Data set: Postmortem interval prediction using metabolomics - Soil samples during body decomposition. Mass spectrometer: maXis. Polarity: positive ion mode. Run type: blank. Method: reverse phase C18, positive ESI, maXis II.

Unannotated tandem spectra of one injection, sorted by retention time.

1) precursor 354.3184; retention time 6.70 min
90.9805 : 5
99.0562 : 7
131.0903 : 5
135.0651 : 7
135.0848 : 7
159.1293 : 6
163.1003 : 7
233.0740 : 8
245.1385 : 10
251.2574 : 7
275.2289 : 4
295.2277 : 7
296.2639 : 8
313.2875 : 22
314.2715 : 4
314.3058 : 4
321.2109 : 4
331.3042 : 100
332.3032 : 17
333.3125 : 6
349.3372 : 4
354.3213 : 75

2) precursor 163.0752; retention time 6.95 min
105.0236 : 17
163.0765 : 100

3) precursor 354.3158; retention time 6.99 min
80.9237 : 6
97.0466 : 5
97.1042 : 10
117.0718 : 2
131.0760 : 7
131.0969 : 8
149.0601 : 6
163.0719 : 4
197.1372 : 7
283.2140 : 4
303.2583 : 6
313.2897 : 6
314.1696 : 4
322.9484 : 4
331.2296 : 4
331.2914 : 48
332.3035 : 24
349.3226 : 5
350.3094 : 4
352.2560 : 4
352.7279 : 2
354.3160 : 100

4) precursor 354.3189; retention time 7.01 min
97.1011 : 16
99.0659 : 10
112.0645 : 14
117.0695 : 14
164.9227 : 11
173.1297 : 12
179.1768 : 10
221.1609 : 12
255.0973 : 7
286.2623 : 11
299.2733 : 12
309.3226 : 14
313.3000 : 23
314.3011 : 18
315.2751 : 10
331.2289 : 8
331.2910 : 100
331.3873 : 13
332.3100 : 47
333.2626 : 7
333.2991 : 20
354.3198 : 99

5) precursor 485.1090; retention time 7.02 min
172.0612 : 10
191.1777 : 7
192.9868 : 7
225.0511 : 4
228.0478 : 6
276.1073 : 2
277.1063 : 7
299.0675 : 5
300.0582 : 6
373.0919 : 8
445.2340 : 7
449.0957 : 7
469.0782 : 4
481.9113 : 7
485.1118 : 100

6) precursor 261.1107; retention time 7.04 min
167.9925 : 11
184.0759 : 13
261.1099 : 100

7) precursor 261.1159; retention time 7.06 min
193.0657 : 97
196.1772 : 45
215.0172 : 59
245.0934 : 100

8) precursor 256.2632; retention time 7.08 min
109.0300 : 11
135.1090 : 8
158.1493 : 11
179.0996 : 8
256.2599 : 100

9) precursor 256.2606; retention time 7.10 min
97.1038 : 11
151.1424 : 6
172.1338 : 6
181.1576 : 5
188.9657 : 6
219.2273 : 10
239.1389 : 2
246.0620 : 7
256.2618 : 100

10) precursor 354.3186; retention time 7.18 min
105.0424 : 5
107.0524 : 5
111.0544 : 5
113.0852 : 5
147.0780 : 6
181.1368 : 6
201.1629 : 5
240.2267 : 7
257.2302 : 6
285.0786 : 6
313.2933 : 30
314.2572 : 7
329.2783 : 9
331.2532 : 17
331.3034 : 100
332.3069 : 34
333.3130 : 15
349.3256 : 8
350.2855 : 7
350.9951 : 7
352.2156 : 7
354.3201 : 84

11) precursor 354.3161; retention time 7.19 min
75.0296 : 4
89.0392 : 4
95.0005 : 6
95.0186 : 7
99.0636 : 6
104.0575 : 7
117.0602 : 6
117.0777 : 12
119.0707 : 5
131.0831 : 11
147.0840 : 5
197.0159 : 4
212.1886 : 7
268.9790 : 7
295.0806 : 7
295.2390 : 5
303.1686 : 4
313.2964 : 24
331.3027 : 100
332.3016 : 24
333.2916 : 12
349.2887 : 4

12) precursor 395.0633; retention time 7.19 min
234.0159 : 12
252.0043 : 8
266.1359 : 11
281.1310 : 15
337.0678 : 39
337.0972 : 100
337.7029 : 16
338.1059 : 32
339.1108 : 6
353.2913 : 12
354.2809 : 16
393.3019 : 15

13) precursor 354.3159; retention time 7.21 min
75.0129 : 7
89.0366 : 7
95.0182 : 7
99.0593 : 8
101.0350 : 6
113.0813 : 6
117.0749 : 13
131.0927 : 17
132.0757 : 6
151.1485 : 6
230.1475 : 6
313.2918 : 9
314.1989 : 7
314.2977 : 7
331.3000 : 79
332.2522 : 9
332.2775 : 11
332.3128 : 17
349.2969 : 9
349.3376 : 6
350.3275 : 8
354.3107 : 100

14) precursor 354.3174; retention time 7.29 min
95.0153 : 9
117.0709 : 14
128.1031 : 10
145.0918 : 9
147.0810 : 11
171.9964 : 5
211.2411 : 9
225.2629 : 5
230.1344 : 9
231.1406 : 6
247.0982 : 5
297.0792 : 6
313.2874 : 39
314.2900 : 8
331.2971 : 95
332.2566 : 8
332.3055 : 19
333.2989 : 9
336.3140 : 7
343.0175 : 7
349.3153 : 13
354.3132 : 100

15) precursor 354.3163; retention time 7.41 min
75.0282 : 7
77.0058 : 7
79.0245 : 5
97.1037 : 5
113.0758 : 5
118.0583 : 4
125.1240 : 6
127.0988 : 4
131.0934 : 7
147.0871 : 10
195.0739 : 7
268.0870 : 7
285.2582 : 4
295.2803 : 6
296.2943 : 4
313.2943 : 7
320.2265 : 6
331.3020 : 100
332.2429 : 7
332.3099 : 12
349.3134 : 7
354.3178 : 92

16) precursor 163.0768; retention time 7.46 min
105.0301 : 18
163.0777 : 100

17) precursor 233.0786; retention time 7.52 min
179.0411 : 9
233.0782 : 100

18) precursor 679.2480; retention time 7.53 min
243.0940 : 1
337.0291 : 3
337.1028 : 55
338.0353 : 1
338.1096 : 10
365.0386 : 2
365.1353 : 100
366.1361 : 22
367.1388 : 3

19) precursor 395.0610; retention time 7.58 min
287.1162 : 6
337.1096 : 100
338.1068 : 34
338.7854 : 19
339.2092 : 4
377.2316 : 16

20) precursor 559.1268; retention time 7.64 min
223.0660 : 6
225.0492 : 6
226.0596 : 7
267.2946 : 7
279.7075 : 6
287.0071 : 9
299.0973 : 7
301.0445 : 7
302.0558 : 7
337.1067 : 12
340.0406 : 8
356.0531 : 6
357.0546 : 8
367.8912 : 6
372.0988 : 9
373.0493 : 7
373.1007 : 28
374.0885 : 13
375.0812 : 6
401.2845 : 11
443.1443 : 6
559.1257 : 100

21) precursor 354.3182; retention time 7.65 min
100.0676 : 4
117.0385 : 4
117.0736 : 4
126.0548 : 4
127.0993 : 4
131.0872 : 10
147.0879 : 7
149.0880 : 5
167.1133 : 4
251.1775 : 4
257.9965 : 5
294.2745 : 4
295.2145 : 4
295.2731 : 5
313.2805 : 14
314.2969 : 4
331.3060 : 97
332.2274 : 4
332.2989 : 26
333.2598 : 7
349.3089 : 9
354.3176 : 100

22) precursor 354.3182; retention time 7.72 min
95.0214 : 4
111.1192 : 5
114.0309 : 4
119.0736 : 4
125.1406 : 7
131.0885 : 4
165.0858 : 4
217.1838 : 4
231.1292 : 5
251.2722 : 4
285.2031 : 5
297.1765 : 4
313.2714 : 13
313.2970 : 21
314.3089 : 5
331.3013 : 90
332.3075 : 29
333.2997 : 6
349.2311 : 6
349.3178 : 12
350.3166 : 9
354.3186 : 100

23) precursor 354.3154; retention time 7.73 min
83.0891 : 5
95.0198 : 5
97.0498 : 5
97.0924 : 5
130.0710 : 5
131.0864 : 5
135.0620 : 5
135.0843 : 4
145.0983 : 7
147.0805 : 10
149.0992 : 4
150.1021 : 5
313.2517 : 6
313.2869 : 17
314.2661 : 5
314.3109 : 7
329.2485 : 4
331.1930 : 9
331.3002 : 100
332.3040 : 26
349.3222 : 13
354.3175 : 93

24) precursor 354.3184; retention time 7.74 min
95.0039 : 9
95.0200 : 8
99.0638 : 5
117.0783 : 7
130.0575 : 4
131.0906 : 11
147.0740 : 5
149.1022 : 5
153.1657 : 3
165.0900 : 4
241.1978 : 4
275.2218 : 4
288.9794 : 3
313.2672 : 11
314.2997 : 7
315.2370 : 4
331.2500 : 12
331.2991 : 89
332.3067 : 31
333.3099 : 10
349.3099 : 14
354.3133 : 100

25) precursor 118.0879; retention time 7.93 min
78.9456 : 12
118.0874 : 100

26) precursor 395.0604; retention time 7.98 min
172.1106 : 6
197.0597 : 9
207.1773 : 8
217.1619 : 7
233.1206 : 10
309.1753 : 4
317.3232 : 6
333.7307 : 3
335.1383 : 4
337.1059 : 100
338.1100 : 26
339.1137 : 3
353.2211 : 3
353.2635 : 4
356.0656 : 6
379.3005 : 6
388.2195 : 4
393.1736 : 7
393.2509 : 9
393.2990 : 5

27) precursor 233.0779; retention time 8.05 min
233.0231 : 14
233.0727 : 100

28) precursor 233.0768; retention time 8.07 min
232.1452 : 2
233.0193 : 10
233.0460 : 15
233.0777 : 100

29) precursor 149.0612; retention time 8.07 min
105.0323 : 17
149.0573 : 100

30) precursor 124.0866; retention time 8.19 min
78.7179 : 1
124.0885 : 100

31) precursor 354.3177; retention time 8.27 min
95.0152 : 6
99.0495 : 8
107.0555 : 6
131.0704 : 10
147.0727 : 6
149.0741 : 7
196.9345 : 10
222.0528 : 11
230.1362 : 6
233.0654 : 7
275.2193 : 6
313.2451 : 6
313.2928 : 33
314.2880 : 8
331.3026 : 100
332.2384 : 7
332.3090 : 30
333.1979 : 7
333.3080 : 10
350.2891 : 6
350.3178 : 8
354.3190 : 81

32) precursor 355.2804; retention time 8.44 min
222.0600 : 25
313.2910 : 5
349.3042 : 11
353.0625 : 32
355.2760 : 100

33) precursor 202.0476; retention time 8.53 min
184.1017 : 13
202.0495 : 100

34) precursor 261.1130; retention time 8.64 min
256.8848 : 100

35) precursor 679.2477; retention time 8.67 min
243.1041 : 1
337.1030 : 65
338.1077 : 8
339.1060 : 4
365.1347 : 100
366.0749 : 2
366.1357 : 26
367.1392 : 3
383.1394 : 1
551.3311 : 1
663.4629 : 1

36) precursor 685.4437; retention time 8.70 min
230.9982 : 48
251.9845 : 53
263.1840 : 41
286.0142 : 60
297.0818 : 45
337.0980 : 100
338.1056 : 96
343.2206 : 49
353.0794 : 85
356.0448 : 52
359.0465 : 50
366.0558 : 53
366.1402 : 56
367.1134 : 73
369.1178 : 42
371.1149 : 85
377.3547 : 42
389.1201 : 43
402.2532 : 46
446.1084 : 59
537.1074 : 39
666.4393 : 37

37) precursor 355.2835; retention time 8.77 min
217.0809 : 11
222.0485 : 13
230.0558 : 9
311.3019 : 9
314.1783 : 18
353.1093 : 7
353.1502 : 15
355.2795 : 100

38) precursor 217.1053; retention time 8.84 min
176.9641 : 63
200.0962 : 100

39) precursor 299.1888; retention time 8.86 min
153.0824 : 8
153.1267 : 14
162.8956 : 12
182.8917 : 12
183.1254 : 22
184.8830 : 10
210.9835 : 14
242.1025 : 18
245.2335 : 6
297.2722 : 8
299.1855 : 100

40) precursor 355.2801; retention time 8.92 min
240.0598 : 10
338.2371 : 13
338.3217 : 13
353.7758 : 6
355.2831 : 100

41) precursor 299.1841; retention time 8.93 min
188.0558 : 11
231.0222 : 9
234.2418 : 10
253.2500 : 16
279.2090 : 11
283.1689 : 14
299.1807 : 100

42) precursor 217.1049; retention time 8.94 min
201.0701 : 19
217.1063 : 100

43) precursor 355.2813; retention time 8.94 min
241.0346 : 7
271.1291 : 3
279.2176 : 10
353.2251 : 16
353.2652 : 14
355.2817 : 100

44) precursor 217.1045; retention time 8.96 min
139.0315 : 21
167.0659 : 5
217.1040 : 100

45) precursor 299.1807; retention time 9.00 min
129.9881 : 10
171.1305 : 14
181.0836 : 15
183.1053 : 11
210.1363 : 14
245.2021 : 7
246.9773 : 3
252.8081 : 12
254.1806 : 9
259.1742 : 13
262.2304 : 10
279.2027 : 13
281.0734 : 12
297.1131 : 15
299.1814 : 100

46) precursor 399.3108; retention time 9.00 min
215.1603 : 56
323.7466 : 25
324.0666 : 28
379.3082 : 100
397.1672 : 75
397.3419 : 42

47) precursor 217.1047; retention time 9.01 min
156.1673 : 14
195.9365 : 12
217.1044 : 100

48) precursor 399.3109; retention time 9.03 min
229.1132 : 100
337.1090 : 74
339.1176 : 89
383.3180 : 60

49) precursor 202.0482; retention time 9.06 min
162.9144 : 17
184.1105 : 21
202.0491 : 100

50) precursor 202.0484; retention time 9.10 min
158.4052 : 5
202.0487 : 100

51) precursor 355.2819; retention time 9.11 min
162.9940 : 8
165.1218 : 12
171.1062 : 19
287.0946 : 13
353.2607 : 14
355.2814 : 100

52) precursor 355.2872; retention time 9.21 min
153.0450 : 7
222.0515 : 13
293.1153 : 8
338.3477 : 15
353.0878 : 5
355.2850 : 100

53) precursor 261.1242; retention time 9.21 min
110.9482 : 64
146.0826 : 100
161.0144 : 34

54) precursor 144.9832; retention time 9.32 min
82.8964 : 5
86.9479 : 5
121.9663 : 100
122.0040 : 12
123.9475 : 13
131.9469 : 9
131.9662 : 12
144.9854 : 74

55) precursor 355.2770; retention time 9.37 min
277.2056 : 100
294.0926 : 43
297.3146 : 32
314.0312 : 74
337.2765 : 91

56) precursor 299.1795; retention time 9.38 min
237.0946 : 14
240.0989 : 9
256.2656 : 5
262.2152 : 18
299.1815 : 100

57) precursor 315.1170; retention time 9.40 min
105.0341 : 18
149.0248 : 10
149.0609 : 100
150.0583 : 26
196.9667 : 13
232.0817 : 11
259.1890 : 11
268.0993 : 6
281.1812 : 15
299.2600 : 12
313.2394 : 7

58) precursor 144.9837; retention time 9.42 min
121.9681 : 100
144.9822 : 84

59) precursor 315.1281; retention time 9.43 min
105.0301 : 10
109.0624 : 11
121.0746 : 16
149.0585 : 100
212.9652 : 12
228.0209 : 13
273.0247 : 11
277.1470 : 9
295.2377 : 15
312.1777 : 4
313.3423 : 10

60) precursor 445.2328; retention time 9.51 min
179.0739 : 14
183.2149 : 19
231.0179 : 13
274.9698 : 20
333.1030 : 37
337.0754 : 13
343.1493 : 14
358.9621 : 15
390.1821 : 20
415.9892 : 9
443.2474 : 21
443.3035 : 14
443.3394 : 14
445.2263 : 100
